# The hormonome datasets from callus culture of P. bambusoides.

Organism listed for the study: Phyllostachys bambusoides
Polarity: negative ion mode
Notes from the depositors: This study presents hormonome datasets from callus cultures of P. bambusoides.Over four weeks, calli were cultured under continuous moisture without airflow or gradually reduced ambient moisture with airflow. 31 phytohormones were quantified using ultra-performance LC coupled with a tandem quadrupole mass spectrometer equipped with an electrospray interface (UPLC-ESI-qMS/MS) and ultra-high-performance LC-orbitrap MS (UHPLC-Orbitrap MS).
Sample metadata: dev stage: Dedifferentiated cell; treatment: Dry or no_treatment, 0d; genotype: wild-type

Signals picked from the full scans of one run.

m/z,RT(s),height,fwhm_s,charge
291.135,364,3.1e4,5,-
291.007,366,1.8e3,5,-
291.091,368,1.3e5,9,-
289.025,370,2.5e3,4,-
291.181,371,2.1e5,4,-
291.172,371,3.9e4,4,-
289.166,372,2.5e6,4,-
291.099,377,4.1e4,6,-
289.050,378,2.8e3,7,-
289.025,379,2.8e3,3,-
289.060,381,2.9e3,8,-
289.075,382,1.4e4,5,-
289.112,383,3.8e3,9,-
291.181,383,9.1e4,5,-
291.008,385,1.4e3,2,-
289.120,386,5.8e4,5,-
291.160,386,2.4e3,31,-
289.142,387,1.2e3,3,-
291.091,388,3.8e5,5,-
291.135,388,1.4e5,5,-
289.060,388,9.9e2,3,-
289.130,391,2.1e5,6,-
291.052,391,7.5e3,6,-
290.988,391,2.1e3,4,-
289.120,393,6.5e3,11,-
289.104,393,4.5e3,5,-
289.050,396,2.7e3,4,-
291.181,396,9.7e4,4,-
291.108,396,3.3e4,16,-
289.166,397,6.6e5,12,-
289.039,400,1.3e3,3,-
289.130,402,1.7e5,17,-
290.988,402,1.8e3,7,-
289.083,404,1.4e4,7,-
289.024,404,6.1e3,4,-
289.149,404,2.2e3,2,-
291.127,404,1.5e3,4,-
291.118,406,9.7e3,4,-
289.049,406,2.3e3,5,-
291.181,407,7.5e4,7,-
289.149,407,2.1e3,4,-
289.112,408,2.5e3,8,-
289.120,412,1.9e4,6,-
291.096,414,6.7e5,5,-
289.183,416,6.6e3,5,-
289.039,416,1.9e3,5,-
289.180,417,4.8e3,6,-
291.145,417,1.2e5,6,-
289.104,418,3.0e3,7,-
289.049,419,2.9e3,6,-
291.083,419,5.8e3,4,-
289.012,420,5.9e3,31,-
291.181,422,8.3e4,5,-
289.076,423,1.7e5,6,-
291.135,425,1.3e5,12,-
291.109,427,3.4e4,9,-
289.092,427,1.5e5,5,-
289.084,429,1.4e4,7,-
291.036,429,1.4e3,4,-
289.152,430,2.8e3,3,-
289.049,430,1.7e3,6,-
291.091,431,4.7e4,8,-
289.109,432,4.4e3,4,-
291.145,434,2.3e5,5,-
291.067,435,7.8e3,5,-
289.166,436,1.4e6,5,-
291.099,436,6.0e4,6,-
291.171,436,2.1e4,11,-
289.103,439,2.9e3,4,-
289.083,441,2.2e4,5,-
291.160,442,1.9e3,4,-
289.120,444,1.9e4,4,-
289.062,444,1.2e4,24,-
289.152,445,2.5e3,2,-
291.067,445,5.2e3,4,-
291.051,446,3.0e3,15,-
291.160,446,2.0e3,3,-
291.124,446,1.7e3,7,-
291.154,447,1.4e3,2,-
289.130,449,5.2e5,5,-
291.145,449,1.0e5,5,-
291.091,449,3.8e4,3,-
137.049,451,6.3e3,4,-
137.052,452,4.9e3,4,-
137.044,452,2.0e3,14,-
140.986,452,2.8e4,2,-
141.031,453,4.0e3,24,-
141.056,454,1.8e4,21,-
141.092,454,1.2e4,6,-
137.020,454,1.7e3,2,-
136.991,457,3.9e3,10,-
137.004,457,2.1e3,34,-
137.036,459,3.1e3,15,-
137.020,460,4.2e4,6,-
141.017,462,4.4e4,71,-
137.097,465,1.2e3,10,-
141.050,466,4.3e3,15,-
136.991,466,3.7e3,6,-
140.986,467,4.4e4,17,-
136.991,468,2.8e3,6,-
